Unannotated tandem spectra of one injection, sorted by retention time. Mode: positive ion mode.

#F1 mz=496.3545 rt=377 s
85.068 82.95; 155.072 73.19; 175.105 100.00; 177.135 73.19; 217.107 58.55;
243.128 70.72; 274.135 46.35; 333.160 80.48; 453.312 80.48

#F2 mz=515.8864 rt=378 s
83.087 28.12; 93.036 21.88; 129.105 21.88; 133.090 20.84; 171.146 19.79;
183.927 26.05; 201.189 25.00; 239.233 50.00; 257.246 100.00; 258.254 82.28;
259.263 21.88; 260.165 43.75; 286.192 19.79; 291.087 23.96; 421.245 21.88;
471.321 26.05; 481.254 21.88; 486.808 19.79; 497.257 21.88; 513.392 31.25;
513.738 25.00

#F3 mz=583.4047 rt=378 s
183.063 26.70; 239.165 70.99; 241.164 32.06; 267.203 18.32; 268.199 23.65;
286.176 45.78; 287.195 29.77; 288.190 29.77; 296.188 16.79; 298.219 42.73;
302.175 23.65; 303.213 17.55; 304.195 25.18; 305.185 17.55; 311.116 19.84;
314.204 25.18; 324.158 19.84; 326.273 22.13; 327.114 21.37; 329.135 14.50;
342.109 19.84; 355.021 22.13; 360.301 24.42; 372.208 16.79; 385.220 100.00;
386.247 12.97; 437.327 45.78; 437.491 17.55; 438.329 27.47; 439.341 15.27;
506.210 14.50; 552.320 29.77; 563.402 14.50; 565.370 18.32; 581.388 16.79

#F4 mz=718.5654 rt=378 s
81.071 4.89; 83.087 4.46; 84.089 5.04; 95.089 7.77; 96.092 5.90;
109.102 3.02; 111.118 5.76; 123.128 3.60; 135.120 3.88; 137.136 3.31;
165.170 7.77; 181.162 4.61; 221.231 4.32; 239.239 9.35; 265.251 10.50;
274.030 5.61; 281.263 3.74; 282.282 15.97; 295.212 5.04; 301.212 3.02;
308.284 6.62; 309.302 4.89; 313.275 5.61; 314.272 5.76; 339.301 4.75;
393.080 3.88; 407.200 3.31; 496.305 5.04; 552.350 3.60; 575.498 4.61;
576.501 5.18; 577.517 100.00; 578.522 46.63; 579.518 8.92; 580.506 3.45;
676.348 4.17

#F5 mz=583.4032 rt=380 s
161.099 11.45; 169.051 29.39; 182.159 7.63; 186.095 9.93; 187.059 12.60;
188.065 9.93; 198.091 7.63; 211.122 7.25; 239.166 86.27; 240.181 6.87;
252.157 12.22; 267.209 6.49; 271.196 20.22; 274.157 7.25; 286.181 26.72;
298.221 19.09; 299.279 7.25; 301.206 11.07; 314.225 16.41; 337.246 12.98;
357.260 10.31; 366.915 12.22; 385.225 69.11; 386.219 29.39; 387.221 14.51;
413.249 9.55; 437.022 7.25; 437.326 100.00; 438.317 27.48; 468.186 7.63;
492.140 7.25; 554.226 16.41; 564.372 23.67; 566.964 7.63; 572.610 9.16;
581.319 10.69

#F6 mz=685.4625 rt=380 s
124.939 50.00; 233.086 47.51; 300.195 50.00; 301.190 67.52; 349.018 47.51;
401.224 50.00; 408.316 100.00; 409.257 57.50; 433.196 80.03; 435.215 65.00;
440.217 72.53

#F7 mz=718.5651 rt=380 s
71.092 3.90; 81.066 4.62; 95.085 7.51; 97.069 2.75; 121.107 5.06;
135.120 4.91; 163.158 3.03; 191.181 3.76; 233.086 2.89; 239.248 7.08;
247.286 3.03; 265.256 10.55; 266.257 3.18; 267.261 3.76; 282.287 6.65;
283.267 2.75; 286.128 3.18; 287.207 2.75; 296.156 4.05; 301.227 3.61;
308.301 9.83; 309.295 4.62; 313.293 3.32; 314.296 3.03; 315.291 2.89;
339.287 4.48; 341.308 3.47; 359.311 3.76; 429.067 3.90; 478.309 5.35;
482.263 3.90; 575.508 7.66; 577.522 100.00; 578.527 36.69; 579.542 2.89;
580.523 3.32

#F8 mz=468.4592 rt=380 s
102.094 12.26; 165.088 5.18; 175.063 7.09; 184.160 7.63; 191.155 12.54;
193.152 9.54; 200.133 8.17; 213.171 6.27; 237.143 7.35; 304.151 5.18;
310.218 8.17; 311.297 42.50; 312.308 18.26; 328.321 33.25; 329.326 4.09;
341.250 6.54; 354.170 5.99; 368.355 100.00; 369.363 42.24; 370.362 8.72;
391.326 5.72; 394.367 7.63; 465.198 6.81

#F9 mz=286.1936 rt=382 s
119.095 18.72; 127.064 18.13; 146.070 38.02; 147.074 34.50; 159.063 17.55;
172.065 17.55; 175.066 94.78; 176.068 24.56; 184.078 25.15; 186.057 100.00;
188.076 42.69; 189.081 20.46; 202.085 35.68; 211.101 15.79; 214.094 25.73;
271.199 18.72; 272.195 42.11

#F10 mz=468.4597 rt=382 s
102.094 10.55; 110.110 8.50; 172.123 13.94; 175.147 9.19; 184.178 8.16;
196.131 10.55; 244.153 10.55; 267.267 13.27; 288.039 6.46; 311.294 55.42;
312.304 10.55; 328.328 31.98; 362.010 20.41; 368.356 100.00; 368.988 4.76;
369.366 16.66; 370.366 6.46; 394.372 6.46; 412.388 10.21

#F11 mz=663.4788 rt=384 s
147.112 14.43; 189.142 4.06; 251.166 7.52; 301.215 7.72; 302.209 4.47;
303.230 4.06; 307.104 11.79; 320.223 5.08; 327.084 9.96; 327.231 6.10;
333.080 6.30; 354.350 4.06; 373.268 5.69; 374.389 3.86; 383.145 37.21;
384.142 5.69; 403.180 3.86; 408.291 4.47; 439.205 57.71; 440.211 24.18;
441.221 6.71; 495.271 100.00; 496.275 15.65; 497.272 7.32; 551.332 80.71;
552.336 24.39; 553.388 4.88; 607.387 31.49; 608.395 19.31; 626.908 6.71;
661.490 7.93

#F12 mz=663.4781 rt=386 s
270.193 5.99; 286.193 6.88; 289.019 24.26; 295.959 7.78; 306.279 6.88;
307.273 9.88; 308.179 9.58; 327.082 15.27; 328.085 6.59; 328.743 8.98;
338.336 6.59; 342.759 8.39; 349.329 6.88; 361.248 9.58; 371.153 6.29;
380.172 7.48; 381.341 6.29; 383.143 35.62; 384.159 8.98; 402.285 7.78;
439.205 67.68; 439.874 6.29; 440.206 17.66; 454.305 6.59; 495.264 94.92;
496.282 22.75; 497.273 13.77; 523.481 5.99; 551.328 100.00; 552.332 12.27;
607.395 39.23; 608.388 24.26; 610.419 8.08; 659.302 5.99; 660.370 6.29;
661.487 25.44

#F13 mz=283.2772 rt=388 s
69.069 11.74; 81.072 9.52; 92.052 11.43; 93.073 16.19; 97.101 9.52;
105.081 11.43; 106.061 11.11; 119.088 20.95; 120.057 25.07; 129.076 9.52;
134.081 7.30; 135.135 7.93; 146.061 7.62; 168.083 6.35; 169.092 6.35;
173.086 6.03; 183.072 23.17; 186.058 25.39; 188.074 6.03; 198.096 8.57;
202.085 12.38; 224.094 9.20; 226.099 100.00; 227.110 24.12; 238.135 6.98

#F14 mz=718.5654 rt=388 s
96.092 5.09; 97.101 11.61; 99.121 15.69; 111.122 8.96; 112.964 5.91;
113.133 5.70; 121.100 7.54; 135.120 4.28; 137.136 5.29; 216.085 4.28;
239.242 20.57; 240.235 5.50; 245.210 6.93; 247.311 7.33; 265.248 7.54;
267.287 4.48; 282.282 11.20; 283.288 5.70; 308.302 4.68; 327.230 4.48;
328.242 4.28; 329.240 4.68; 339.289 6.11; 340.296 4.28; 341.308 4.68;
361.307 4.48; 406.990 8.15; 480.318 4.89; 496.221 5.50; 562.268 5.91;
575.465 4.28; 577.520 100.00; 578.259 4.48; 578.525 69.43; 579.536 14.66;
655.426 4.07

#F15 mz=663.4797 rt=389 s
146.063 8.44; 147.112 20.85; 250.166 5.28; 251.051 6.86; 289.003 20.06;
290.012 8.44; 303.129 6.60; 307.026 6.34; 307.116 6.86; 308.122 5.80;
327.083 17.42; 328.082 6.86; 333.983 10.82; 335.007 12.67; 342.098 10.55;
363.163 5.80; 383.140 38.53; 424.129 6.34; 439.199 66.21; 440.211 22.17;
442.198 6.86; 494.787 6.60; 495.267 71.78; 496.272 26.66; 515.286 5.80;
551.326 86.52; 552.334 30.62; 553.326 19.26; 569.410 7.12; 601.536 9.23;
607.386 32.71; 608.392 14.25; 609.391 15.83; 610.408 10.29; 660.304 9.76;
661.480 100.00

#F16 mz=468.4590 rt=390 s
81.072 4.62; 83.087 8.78; 85.104 6.46; 97.063 9.01; 123.121 13.16;
141.166 6.70; 184.169 5.54; 186.094 5.77; 311.300 62.84; 312.293 11.08;
312.918 4.62; 313.302 7.16; 314.112 5.08; 328.324 24.48; 368.354 100.00;
369.358 39.26; 370.366 6.70; 394.383 5.77; 411.219 4.39; 412.396 4.39;
413.303 9.01; 435.295 6.93; 450.412 6.70

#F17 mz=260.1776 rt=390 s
146.062 22.88; 147.066 10.95; 159.067 13.93; 162.055 14.42; 173.086 9.95;
175.066 100.00; 176.050 12.44; 177.067 13.43; 186.033 15.91; 186.062 14.42;
187.096 9.45; 188.074 25.86; 200.081 11.44; 258.153 28.36

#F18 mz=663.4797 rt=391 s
119.053 12.82; 227.129 9.89; 251.054 10.25; 252.025 7.32; 268.174 11.35;
276.028 10.62; 276.176 6.96; 291.000 6.96; 327.074 15.38; 327.230 13.55;
334.045 7.32; 363.151 10.62; 377.292 6.96; 381.302 11.72; 383.143 71.78;
384.146 11.35; 439.208 59.72; 440.198 42.48; 441.327 8.42; 472.568 9.16;
495.266 85.35; 496.270 43.95; 497.278 11.72; 498.281 9.52; 551.330 99.27;
552.325 35.16; 555.321 10.62; 576.413 9.89; 606.402 5.13; 607.379 42.11;
608.408 12.45; 609.404 10.99; 660.336 9.16; 661.489 100.00

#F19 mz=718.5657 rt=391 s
95.091 10.54; 123.128 8.73; 124.121 10.24; 128.151 9.64; 165.162 7.23;
165.916 10.54; 191.181 11.75; 247.251 5.72; 260.165 8.13; 265.251 9.64;
267.266 7.23; 281.274 7.23; 282.277 17.77; 283.288 6.02; 285.276 9.64;
296.199 8.13; 308.301 5.72; 327.226 6.32; 339.285 5.72; 343.207 6.63;
358.151 8.73; 365.304 8.73; 436.346 8.73; 437.212 8.73; 551.335 6.02;
577.517 100.00; 578.526 31.62; 579.524 8.13; 580.540 4.52

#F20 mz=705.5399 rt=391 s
109.115 91.64; 180.948 80.53; 226.956 69.42; 265.269 61.11; 327.311 66.67;
478.183 55.56; 482.108 58.31; 485.361 100.00; 563.500 88.89; 607.395 36.11;
702.390 74.98

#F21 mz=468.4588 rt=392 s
85.068 4.80; 85.110 5.20; 93.073 4.40; 99.121 5.40; 102.093 16.39;
184.169 4.20; 243.139 4.80; 244.183 8.80; 298.905 5.00; 311.298 41.80;
312.298 7.40; 328.333 5.00; 329.322 10.80; 368.015 3.40; 368.355 100.00;
369.351 5.80; 370.369 7.60; 394.371 5.20; 466.312 4.00

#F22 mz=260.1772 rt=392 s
103.069 10.48; 144.067 11.36; 146.058 23.15; 147.074 11.36; 159.071 22.27;
175.065 100.00; 176.063 7.43; 184.074 10.04; 186.087 8.30; 188.083 9.61;
200.115 9.61; 258.157 31.89

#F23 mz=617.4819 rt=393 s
170.155 48.73; 285.169 82.06; 299.180 76.94; 310.184 66.67; 312.287 100.00;
314.149 59.01; 318.139 69.25; 409.141 61.55; 569.046 82.06; 601.005 53.85

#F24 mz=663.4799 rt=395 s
147.120 7.46; 162.137 8.26; 288.202 6.67; 306.234 8.00; 307.127 5.07;
311.309 5.07; 327.088 20.26; 334.979 6.67; 363.176 5.07; 364.185 5.07;
383.144 34.94; 384.147 8.26; 439.208 48.00; 440.201 6.40; 495.266 100.00;
496.268 34.40; 496.804 6.93; 551.332 87.45; 552.329 29.08; 553.340 8.26;
564.903 6.67; 607.391 36.25; 608.390 9.33; 661.485 26.66

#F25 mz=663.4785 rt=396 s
147.120 3.49; 213.060 3.64; 251.055 6.55; 285.169 3.35; 289.220 4.37;
301.146 4.95; 301.224 2.76; 315.223 2.76; 327.085 10.05; 383.154 11.94;
384.147 12.08; 385.165 3.93; 401.148 3.78; 439.201 45.56; 440.212 12.23;
441.181 3.49; 442.494 4.08; 495.270 100.00; 496.272 23.58; 497.274 4.51;
510.365 3.78; 551.184 3.64; 551.328 47.02; 552.334 26.93; 553.345 5.39;
607.388 24.45; 608.394 15.28; 644.490 2.76; 661.496 8.44; 663.472 6.84

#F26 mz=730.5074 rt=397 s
144.078 5.54; 177.112 6.21; 184.074 6.43; 192.196 3.44; 213.125 3.66;
260.186 3.44; 272.208 3.44; 315.099 2.11; 339.216 3.33; 371.164 2.33;
421.247 2.22; 480.235 2.99; 499.365 2.11; 509.342 3.99; 509.659 12.98;
509.976 2.33; 557.398 2.88; 570.477 3.44; 589.508 2.88; 590.519 2.99;
601.803 3.44; 625.998 3.66; 676.069 2.88; 680.418 3.55; 683.781 2.33;
685.439 40.23; 686.439 100.00; 687.442 46.46; 688.441 10.20; 689.443 2.33;
690.348 3.44; 693.802 2.11; 694.104 3.22; 694.457 3.44; 704.460 3.77;
727.463 2.22

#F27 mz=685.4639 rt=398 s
166.097 43.40; 199.097 50.95; 223.151 49.05; 233.174 41.51; 283.042 39.61;
288.213 35.86; 298.189 37.72; 325.285 43.40; 384.159 41.51; 385.259 45.27;
395.271 45.27; 421.247 41.51; 436.214 43.40; 465.281 54.70; 494.959 62.25;
496.268 100.00; 497.290 73.55; 551.323 77.34; 552.343 77.34; 553.327 67.93;
574.381 66.04; 608.411 37.72; 608.971 52.84; 609.222 54.70; 609.395 62.25;
635.588 52.84; 650.004 75.44; 665.453 83.02; 681.953 24.53; 682.838 26.42

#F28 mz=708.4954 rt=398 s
111.122 46.42; 133.091 28.58; 153.087 23.81; 166.091 100.00; 210.019 36.92;
214.159 28.58; 312.198 25.00; 327.219 23.81; 331.175 34.52; 376.823 27.38;
385.284 35.71; 399.286 29.77; 439.215 39.29; 495.267 22.62; 500.377 30.96;
527.382 28.58; 532.739 26.19; 551.342 15.48; 552.352 41.67; 557.428 28.58;
569.305 32.15; 607.411 41.67; 608.404 25.00; 665.470 30.96; 704.759 22.62

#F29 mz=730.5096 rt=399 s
133.091 2.09; 144.074 2.09; 166.105 2.91; 167.101 2.61; 188.115 3.28;
202.131 2.39; 221.127 2.54; 509.325 3.65; 509.668 8.06; 509.984 2.83;
522.490 2.83; 589.512 3.13; 685.436 43.02; 686.441 100.00; 687.439 37.96;
688.429 4.77

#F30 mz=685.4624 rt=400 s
85.098 85.72; 117.096 100.00; 144.075 85.72; 166.090 85.72; 177.119 57.16;
252.056 71.44; 273.083 59.55; 354.279 90.50; 375.193 47.61; 394.241 61.94;
421.251 52.39; 441.222 76.22; 455.335 33.33; 463.442 69.05; 481.243 47.61;
485.364 78.60; 487.339 35.72; 496.300 42.86; 498.270 47.61; 507.275 71.44;
548.556 54.77; 551.306 52.39; 552.333 92.93; 608.380 69.05; 609.409 57.16;
642.488 52.39; 645.496 47.61; 660.859 52.39; 664.469 61.94; 683.400 57.16

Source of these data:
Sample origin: Pseudomonas aeruginosa
MS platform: microTOF LC
Preparation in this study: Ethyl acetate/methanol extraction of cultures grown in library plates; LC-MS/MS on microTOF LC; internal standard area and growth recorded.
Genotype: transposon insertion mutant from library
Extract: ethyl acetate/methanol
Strain: PA14
Title: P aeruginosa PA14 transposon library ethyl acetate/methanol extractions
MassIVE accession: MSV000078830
